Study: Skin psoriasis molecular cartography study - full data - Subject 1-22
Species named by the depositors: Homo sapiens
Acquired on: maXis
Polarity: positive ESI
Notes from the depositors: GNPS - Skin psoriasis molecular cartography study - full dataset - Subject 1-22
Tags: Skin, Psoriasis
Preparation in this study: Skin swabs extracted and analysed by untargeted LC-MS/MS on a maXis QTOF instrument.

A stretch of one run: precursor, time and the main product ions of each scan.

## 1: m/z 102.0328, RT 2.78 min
79.0191 39
87.4222 9
88.0231 100
90.5248 53
91.8258 14
99.5305 54

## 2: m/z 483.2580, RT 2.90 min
97.0394 29
113.0676 32
155.0876 29
181.0479 76
183.0636 30
184.0709 27
208.9873 29
237.1104 34
239.0901 26
239.1197 26
267.1542 100
268.1542 46
326.0965 25
331.1577 25
362.6859 25
405.9231 32
427.2394 32
427.2928 28
453.2435 29
465.2614 25
469.1932 32
481.6548 26

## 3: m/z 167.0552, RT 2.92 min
90.8644 15
106.0377 10
107.8736 17
120.0792 12
123.0932 9
125.0929 11
131.0818 16
132.0760 18
133.0190 19
135.0443 9
144.9980 16
149.0422 76
149.1616 7
151.0220 14
151.0263 13
167.0561 100

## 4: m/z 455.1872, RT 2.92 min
86.0964 21
123.0469 27
181.0447 40
183.1013 24
199.0628 23
224.9495 25
226.0839 25
227.2002 22
239.0882 100
258.1404 22
260.1180 21
269.1077 26
277.1270 26
282.1000 25
330.0121 21
343.2332 21
370.7528 24
399.4845 34
448.2213 26
449.5185 24
452.8629 22
452.9348 33

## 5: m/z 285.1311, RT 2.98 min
99.0452 11
109.0973 7
123.0822 7
135.0766 7
144.0874 7
163.1187 13
173.0925 7
183.1094 11
185.1217 6
191.1076 12
215.0311 7
225.1075 10
240.1507 6
254.0999 7
256.8388 10
263.7053 11
267.1687 12
269.1615 7
283.1159 8
283.1962 7
283.2665 9
285.1305 100

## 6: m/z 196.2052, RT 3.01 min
89.0618 9
114.1292 14
121.0264 12
123.0777 12
123.1196 12
133.0831 28
135.1043 1
136.0835 13
137.0988 16
139.1408 6
140.8248 14
146.0219 16
151.0735 13
155.1024 11
174.0589 12
177.0855 12
178.9980 13
179.0698 17
187.0878 18
189.0343 12
196.2050 100

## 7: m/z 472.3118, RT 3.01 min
86.0982 47
117.1024 51
151.0711 45
179.0698 45
188.1061 48
223.1521 46
227.1012 55
227.1881 48
246.1434 100
247.1385 54
255.1212 51
273.1633 48
285.1310 62
287.0867 46
298.9660 56
320.1127 48
341.2289 48
351.7077 54
355.1985 47
358.3602 45
387.1562 52
472.3055 58

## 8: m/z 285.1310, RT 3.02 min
85.0628 23
89.0656 27
99.0432 22
109.0973 22
123.1218 27
137.1011 17
141.0904 33
152.1113 27
163.1059 18
167.1060 26
170.8011 21
189.9894 21
210.1125 24
214.0585 17
231.0941 18
231.2029 17
236.0158 23
251.0258 22
267.1642 16
268.1616 19
269.1271 19
285.1349 100

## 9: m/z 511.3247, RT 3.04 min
86.0977 16
95.0095 9
151.0403 16
159.0865 12
163.0723 16
181.0479 64
181.0778 8
182.0559 16
240.0921 8
243.1389 10
267.1578 100
268.1611 16
269.1695 12
280.0801 10
285.1230 9
295.0535 9
299.1001 10
309.1683 9
343.1014 25
377.1765 9
494.2092 9
507.9102 8

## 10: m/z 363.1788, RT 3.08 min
89.0581 47
121.0965 45
133.0636 48
135.0397 45
137.0600 100
143.0679 48
167.0686 79
195.0648 43
197.1416 43
203.0610 49
203.1063 47
209.1110 42
219.7855 42
227.1613 42
241.0820 44
271.1629 52
282.1000 52
292.1582 44
299.1037 43
309.1712 59
327.1875 48
333.1361 76

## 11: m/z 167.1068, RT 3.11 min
105.0348 51
109.0620 66
120.0944 64
121.0986 69
123.0800 70
125.0929 42
132.9685 47
133.0121 67
136.0557 70
143.9919 53
149.0441 100
149.1047 61
150.0929 60
151.0418 39
151.0961 53
163.0273 58

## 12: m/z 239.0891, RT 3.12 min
76.9214 7
100.0488 12
105.0303 29
121.0965 19
123.0778 7
153.0863 11
157.1193 11
159.1142 12
161.0988 23
180.1062 17
193.1648 13
198.1085 11
203.1063 17
203.1686 13
214.9291 9
220.0832 15
220.1511 13
221.0546 10
221.1137 13
222.1199 9
228.1361 17
239.0887 100

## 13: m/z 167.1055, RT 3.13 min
81.0698 71
85.0623 51
87.0471 76
95.0832 43
97.0237 54
109.0620 41
121.1074 75
122.0697 55
122.1049 89
123.0785 92
129.0481 53
139.1080 46
148.9747 58
149.0402 52
149.0887 37
151.0931 67
157.0296 36
167.1020 100

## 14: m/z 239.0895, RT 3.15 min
84.0484 19
101.0596 19
105.0696 18
123.0756 19
125.1308 19
135.0790 16
135.1160 13
137.1013 23
143.1107 15
161.0964 11
163.0729 16
163.1010 18
165.1333 20
175.0309 19
175.1124 16
180.0557 22
221.0341 10
223.1375 16
225.1136 19
230.0952 15
236.9638 18
239.0905 100

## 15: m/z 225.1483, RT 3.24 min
95.0852 52
97.0649 41
99.0413 59
111.0705 46
112.9557 54
131.0886 32
132.0486 49
135.0789 35
137.0957 69
149.0936 16
151.0467 36
165.1246 35
169.0985 55
171.0377 54
178.0844 30
179.0699 29
180.0742 46
191.1476 32
207.1355 100
208.1433 51
209.1944 35
214.1080 53

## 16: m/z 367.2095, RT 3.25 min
95.0910 19
121.0637 22
129.0842 16
140.1416 21
151.0427 18
153.0900 20
173.0795 16
194.1358 20
197.2226 16
207.1007 19
208.0630 18
209.1484 19
249.1188 17
319.0822 19
329.6872 17
332.1898 17
349.1955 34
350.1959 23
350.7393 18
359.1360 17
365.1897 34
367.2106 100

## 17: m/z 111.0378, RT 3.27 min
87.0045 82
88.0240 84
96.0090 95
97.0257 36
98.0190 88
99.0098 97
108.0223 100

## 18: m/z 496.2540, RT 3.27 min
107.0487 100
167.0983 35
169.0984 31
171.1156 59
181.0449 37
183.0528 34
230.1552 50
251.1297 31
255.1720 33
267.0894 29
278.0941 29
281.1537 35
283.0824 35
299.1675 44
313.1758 33
315.1537 37
317.1798 56
392.0887 37
401.1827 50
475.6832 34
475.8783 30
487.3038 30

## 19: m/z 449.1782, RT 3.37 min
84.1066 15
85.0298 16
120.0804 17
125.1218 13
132.1011 24
181.0546 15
217.1005 28
227.1372 14
229.1250 13
233.0773 100
234.0840 24
238.1162 16
239.0862 34
241.1468 22
253.0615 14
274.0841 19
323.1432 14
398.1941 14
415.2563 22
417.1178 17
431.1644 13
433.2058 20

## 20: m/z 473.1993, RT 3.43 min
120.0791 15
165.0948 14
167.1035 11
188.1034 14
189.0862 12
191.0981 12
199.1563 15
216.1022 12
221.1521 11
233.0837 18
253.1437 13
260.1083 11
261.1128 13
291.1497 13
319.1495 11
340.1096 12
359.7690 15
361.2335 11
437.1830 11
454.5437 15
471.2753 12
473.2019 100

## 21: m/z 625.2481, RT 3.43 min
120.0748 17
127.0370 16
129.1038 20
132.0988 18
181.0495 100
182.0563 16
183.0609 17
193.0889 19
199.0597 25
231.1274 18
237.0737 16
265.1444 43
266.1500 18
313.0949 16
338.1327 18
375.1946 16
459.3286 18
507.6817 19
513.2376 19
562.3082 17
580.6182 16
598.9539 19

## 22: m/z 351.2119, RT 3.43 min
140.0615 63
155.1074 95
161.1215 76
168.1149 88
173.0951 84
187.1014 68
193.1177 68
195.1675 76
235.0923 81
250.1447 84
261.1064 73
276.0987 77
277.1732 69
282.0531 78
287.2013 82
293.1341 73
293.1694 66
317.1532 100
331.1758 97
333.1702 74
334.1999 74
341.0928 93

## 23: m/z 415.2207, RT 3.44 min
137.0569 62
140.0686 72
183.1066 60
190.1402 64
199.0357 100
202.1130 61
206.0719 60
211.1425 62
220.1303 82
227.0653 78
238.1922 63
245.1580 63
253.1184 64
258.0764 80
273.1272 62
354.1502 61
355.1535 70
361.1920 75
377.3464 70
381.1947 87
397.2188 63
413.2159 87

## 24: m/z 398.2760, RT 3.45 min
99.9852 26
103.0751 22
121.0615 22
127.1177 22
143.0988 27
147.0977 22
151.1225 22
153.0568 22
173.1161 22
185.1352 30
190.1211 20
217.1557 22
235.1494 24
239.1290 22
264.2059 21
305.1402 24
311.1458 23
318.7166 25
361.2047 21
365.1967 24
381.8977 26
398.2778 100

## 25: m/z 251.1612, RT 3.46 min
117.0036 35
117.0896 54
125.0952 58
153.0814 53
154.0397 53
175.1544 31
185.0108 39
188.0681 73
193.0847 49
207.0892 42
211.1281 21
235.1585 42
236.1656 42
251.1612 100

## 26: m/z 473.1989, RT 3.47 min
136.0742 11
151.0760 16
155.1049 16
181.1295 13
209.0621 13
227.2122 14
235.1249 10
245.1144 11
249.1515 11
265.1049 10
267.1545 12
270.2012 11
295.1082 12
313.1899 11
322.1433 11
338.1328 10
343.2257 12
357.0856 13
381.1947 11
392.1400 12
408.2736 10
473.2037 100

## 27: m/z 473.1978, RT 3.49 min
86.0946 7
129.0572 7
181.1251 7
205.0517 6
212.9461 7
247.0762 7
252.0664 9
307.1646 6
332.2876 7
345.1511 7
370.1713 8
372.2166 8
378.7845 7
426.2336 7
435.1158 7
435.2712 7
455.1207 7
457.8645 9
462.2307 7
470.2853 8
471.1850 10
473.2000 100

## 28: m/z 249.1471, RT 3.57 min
97.9877 28
99.0829 34
122.1072 31
123.1175 25
137.0943 33
149.0985 31
151.1201 28
165.0413 31
188.0409 43
204.0481 28
208.1176 21
213.1480 45
214.9584 4
231.0974 32
233.1509 54
237.1046 26
241.1069 31
241.1439 36
249.1456 100

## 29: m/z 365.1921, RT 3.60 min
95.0833 43
119.0576 49
120.0902 46
132.0863 43
147.0858 41
163.1082 47
186.1131 43
195.1205 42
203.1064 43
207.1294 36
221.1168 71
229.1944 38
243.1361 38
285.0629 57
305.1612 41
307.1429 44
347.1782 40
347.2300 40
349.1992 49
362.8302 53
363.1804 88
365.1973 100

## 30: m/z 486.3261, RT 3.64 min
125.0641 36
129.0911 37
147.1007 38
153.0913 31
163.0730 34
187.0853 40
200.0553 42
207.2123 45
241.1408 30
255.1881 30
267.1547 31
269.0980 33
269.1339 35
327.1419 46
333.1616 35
373.3451 30
403.2164 30
443.1559 31
469.3021 63
484.2372 30
484.3072 49
486.3284 100

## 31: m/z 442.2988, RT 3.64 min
87.0435 35
89.0581 42
103.0776 46
111.9354 34
123.0690 34
140.0640 39
165.0924 33
170.9910 35
235.1525 38
239.0892 38
245.1271 36
254.1380 33
255.9509 32
293.0323 36
307.1333 46
307.1995 47
349.2071 39
389.2285 47
407.2422 32
425.2115 32
435.0495 32
442.2957 100

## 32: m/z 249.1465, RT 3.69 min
81.0716 58
117.0832 57
126.0978 60
147.0424 63
149.0136 73
159.1068 60
161.1040 100
163.0756 58
167.1037 27
171.1002 79
175.1098 72
195.0761 25
195.1011 65
209.0824 75
213.1087 54
222.1230 65
232.1382 71
233.0690 66
234.1780 35

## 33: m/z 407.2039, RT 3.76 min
107.0843 40
123.0822 56
138.0853 55
140.0710 46
183.1040 40
187.0607 46
194.0943 48
203.0694 41
209.0765 47
213.1085 41
217.1338 45
237.1472 41
245.1394 54
251.1299 59
262.1194 45
266.1385 45
297.2019 50
355.0937 44
369.1621 40
373.1912 65
387.1713 41
407.2050 100

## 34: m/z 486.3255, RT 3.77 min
89.0563 6
103.0737 16
107.0700 7
123.0470 6
129.0901 17
144.1114 8
147.1000 11
153.1012 8
191.1323 7
195.0095 8
235.1587 7
239.0862 7
269.1449 8
279.1815 7
373.0688 7
379.2493 6
417.2646 6
445.1336 8
463.0991 9
469.2973 10
484.2667 7
486.3284 100

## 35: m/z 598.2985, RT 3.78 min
123.0426 30
170.0617 37
181.0842 35
184.0712 33
191.0654 35
198.0864 36
202.1189 33
205.0888 35
207.0408 39
262.1486 36
283.0928 31
305.8945 34
326.1149 45
396.2532 34
416.1445 34
426.3077 34
438.1194 31
481.2804 31
561.3760 36
563.7949 48
595.3447 100
598.2919 42

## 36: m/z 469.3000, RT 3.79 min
99.0473 30
107.0905 28
123.0411 33
133.0879 25
135.0837 24
142.0924 25
183.0504 26
191.1286 31
209.1543 29
213.0942 26
221.1553 26
241.1409 35
249.1162 27
351.1717 46
358.1462 25
361.0943 26
363.0954 31
371.2249 31
437.1670 25
453.3415 26
467.1593 40
467.2619 100

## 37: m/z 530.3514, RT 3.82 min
95.0503 16
103.0733 18
109.0600 12
111.0895 12
121.9292 15
129.0966 25
133.0832 25
155.0703 14
168.1254 14
181.0841 13
189.1329 14
212.0767 18
227.1254 13
248.1711 14
259.1347 15
285.1266 16
295.1288 14
299.1244 12
306.2003 13
478.2669 13
507.4940 12
530.3541 100

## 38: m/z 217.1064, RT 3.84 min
123.1197 36
152.1458 25
155.0734 37
173.0776 100
173.0978 40
185.0758 19
199.0924 41
199.1340 33
199.1845 45
201.1054 31
217.1046 96

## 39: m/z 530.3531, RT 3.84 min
113.0931 35
161.0560 26
173.1227 28
185.1190 34
221.0813 27
231.0973 29
233.0476 27
233.0810 29
242.9283 27
249.0676 39
265.1439 53
300.0224 26
397.2587 26
421.2003 27
426.7057 35
428.4856 27
481.1711 31
511.1504 26
513.3309 33
514.3104 25
515.2982 26
530.3552 100

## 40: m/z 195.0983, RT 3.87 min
89.0600 39
116.0701 31
135.0421 34
136.0744 56
153.0840 44
162.0592 32
171.9620 22
195.1017 100

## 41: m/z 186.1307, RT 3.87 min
85.0629 12
89.0431 38
93.0683 36
95.0813 12
109.0663 25
116.9477 42
121.1141 27
125.0952 26
128.0969 35
143.9586 34
153.8696 22
163.1146 100
169.1193 83
171.1054 29
181.1243 19
182.1263 28
186.1321 27

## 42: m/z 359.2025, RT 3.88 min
93.0722 21
101.0576 17
119.0836 18
121.1031 15
137.0547 18
152.0772 19
163.0841 19
171.1002 20
207.1409 17
208.1148 20
220.1778 18
246.1148 17
289.0880 18
307.2275 22
307.7016 18
321.2344 16
323.1292 16
323.2104 19
339.2281 18
341.2108 16
357.2420 23
359.2052 100

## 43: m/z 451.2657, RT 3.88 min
109.1016 24
163.1086 22
175.1177 29
205.1258 24
227.1205 45
245.1418 37
255.1247 26
265.1051 23
271.1140 23
288.1592 27
303.1746 30
311.0829 22
335.1819 29
336.1802 23
349.6941 24
385.1683 25
387.1426 23
404.2990 22
406.1960 23
413.2105 33
449.2566 66
451.2703 100

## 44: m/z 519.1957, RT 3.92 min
80.0546 29
117.0875 22
139.0378 25
147.1244 22
149.1204 23
173.1319 22
197.1225 26
224.1632 24
244.1570 29
261.1228 31
265.0728 24
267.1613 23
276.1519 27
284.1608 30
295.1358 23
355.1989 24
357.0109 29
391.2630 23
410.6837 26
431.6727 22
467.3096 23
519.1927 100

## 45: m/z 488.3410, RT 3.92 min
89.0638 35
103.0781 28
143.1060 27
170.1265 29
171.0820 30
175.1256 27
182.1209 27
197.1111 35
227.1315 33
265.0955 27
267.1645 44
270.9242 29
289.0948 27
328.2163 29
337.1250 29
353.2384 27
383.1616 29
398.1548 27
433.2617 29
439.6644 27
449.0385 32
488.3443 100

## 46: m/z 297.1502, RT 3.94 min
84.9108 36
87.0435 42
125.0618 40
131.0022 40
131.0545 42
173.1083 42
177.0777 44
181.1265 40
185.1082 38
191.1037 37
199.0737 71
205.0944 37
209.1208 49
212.0854 42
217.1352 37
237.0928 65
246.9793 37
250.0945 49
251.1106 38
261.1388 37
266.1094 40
279.1392 100

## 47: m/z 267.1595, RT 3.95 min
95.0832 16
97.9916 53
101.0596 84
113.0994 47
116.9714 77
123.0800 59
125.1285 52
145.0675 71
160.0057 100
163.1076 95
163.1441 64
167.1050 100
189.1274 75
190.0855 60
206.0978 79
221.2439 8
231.1457 73
247.0918 38
251.1614 71
251.2024 51

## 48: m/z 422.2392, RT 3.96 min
76.0764 65
97.1021 61
123.0403 57
125.0573 65
151.1078 58
163.1148 67
171.1027 58
205.1285 54
217.1424 78
223.0957 52
231.1305 60
243.1244 55
245.1358 69
262.1837 55
364.1071 55
385.1641 52
385.2182 76
386.2267 59
387.2013 86
387.2415 53
389.2205 100
405.2089 58

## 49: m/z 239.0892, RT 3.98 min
85.1014 16
113.0571 11
127.0146 10
141.0585 9
144.0897 15
164.1104 11
165.0872 16
165.1230 11
195.1231 11
205.8923 5
211.0819 15
221.0723 11
221.1285 8
226.9935 10
230.0860 4
239.0894 100

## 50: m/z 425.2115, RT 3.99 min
99.0432 45
121.1008 50
123.1175 47
128.0788 50
137.0989 41
149.0970 48
162.9790 49
163.1136 47
180.0715 40
190.1156 55
202.1046 52
210.0884 39
263.1776 41
336.1071 41
336.6941 54
353.1260 45
388.2054 61
395.1468 40
416.2657 44
423.2016 44
423.2699 40
425.2128 100

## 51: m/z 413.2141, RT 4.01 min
121.0616 12
123.0470 16
125.1108 14
147.1147 15
170.0824 13
201.0858 12
207.0979 13
215.1450 11
217.0328 13
217.1412 14
225.9944 12
229.1342 12
238.1649 15
249.1461 13
258.2204 11
301.1878 14
310.1054 11
343.1045 13
350.2482 15
353.1524 13
377.2331 20
413.2144 100

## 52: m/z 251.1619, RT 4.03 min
119.9334 27
123.0801 19
142.9658 25
147.1172 25
150.1004 16
155.9729 15
163.1113 18
169.0935 20
169.1215 22
180.0638 12
192.0807 26
207.1438 22
217.1559 20
221.1081 25
223.0307 27
231.0764 23
233.0903 28
233.1146 16
233.1530 19
234.1173 23
235.1405 19
251.1603 100

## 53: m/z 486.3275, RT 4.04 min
87.0417 27
103.0748 85
147.1003 27
148.0833 29
155.0977 29
167.1037 29
183.1016 28
195.0789 32
205.1157 27
215.1247 32
229.0471 31
253.1821 34
261.1068 27
277.1737 30
278.0979 35
279.0734 37
296.1819 28
297.1886 31
328.1445 28
335.2043 46
433.3142 33
486.3290 100

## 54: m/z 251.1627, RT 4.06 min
95.0892 30
117.0898 15
125.0998 17
131.0820 14
151.1105 25
156.9353 23
159.1145 15
164.1463 15
175.1495 13
193.1292 24
209.1257 25
215.1394 14
219.0703 20
232.9236 23
233.1542 24
234.0810 16
234.1631 33
235.1376 14
251.1651 100

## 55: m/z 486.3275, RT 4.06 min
103.0756 33
120.1034 20
126.0890 16
147.1043 15
161.0941 16
161.1193 20
178.9718 16
187.0339 19
191.1425 18
207.1382 16
261.1037 24
291.1877 16
401.2235 15
416.7574 17
429.2752 29
453.2657 16
465.2882 23
471.2937 16
483.2514 19
483.2935 23
483.9055 19
486.3302 100

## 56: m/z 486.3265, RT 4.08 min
103.0756 27
148.1027 24
165.0901 24
168.1153 14
181.0496 14
183.1044 14
217.1561 17
224.1367 13
237.1416 15
249.0868 14
255.1282 14
267.1193 15
277.0217 13
295.0541 14
310.1898 15
355.0345 15
439.7441 14
442.2322 17
453.2530 18
483.2477 23
483.2891 23
486.3276 100

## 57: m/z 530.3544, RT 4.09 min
103.0748 55
108.0308 52
117.1135 40
147.0991 58
176.0953 41
216.1963 35
223.1288 45
239.1572 39
249.1151 35
251.1713 36
255.0805 36
283.1499 37
299.1454 38
339.2201 35
417.1350 39
473.2853 37
485.7264 37
514.2391 39
514.3428 68
515.3171 43
528.3000 46
530.3574 100

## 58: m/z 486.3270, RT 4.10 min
103.0741 48
104.0837 20
121.0900 17
147.0993 39
148.1075 22
164.0826 22
183.1015 15
195.0924 16
233.1541 15
239.0894 16
249.1054 17
259.0901 16
266.0577 20
271.0945 22
278.0614 16
297.1680 22
299.0524 16
325.2017 16
425.2864 18
431.2806 17
454.2648 19
486.3282 100

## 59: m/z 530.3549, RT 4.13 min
103.0738 55
109.0642 22
121.0659 25
125.0552 22
137.0617 21
147.1002 29
151.0737 21
163.1162 27
167.0651 24
181.0895 24
183.0971 45
223.1642 20
269.0786 25
293.0323 25
309.1924 20
330.2110 24
424.1186 20
476.3257 23
488.1781 22
504.1677 27
515.2759 20
530.3536 100

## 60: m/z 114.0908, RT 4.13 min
96.0862 29
114.0918 100
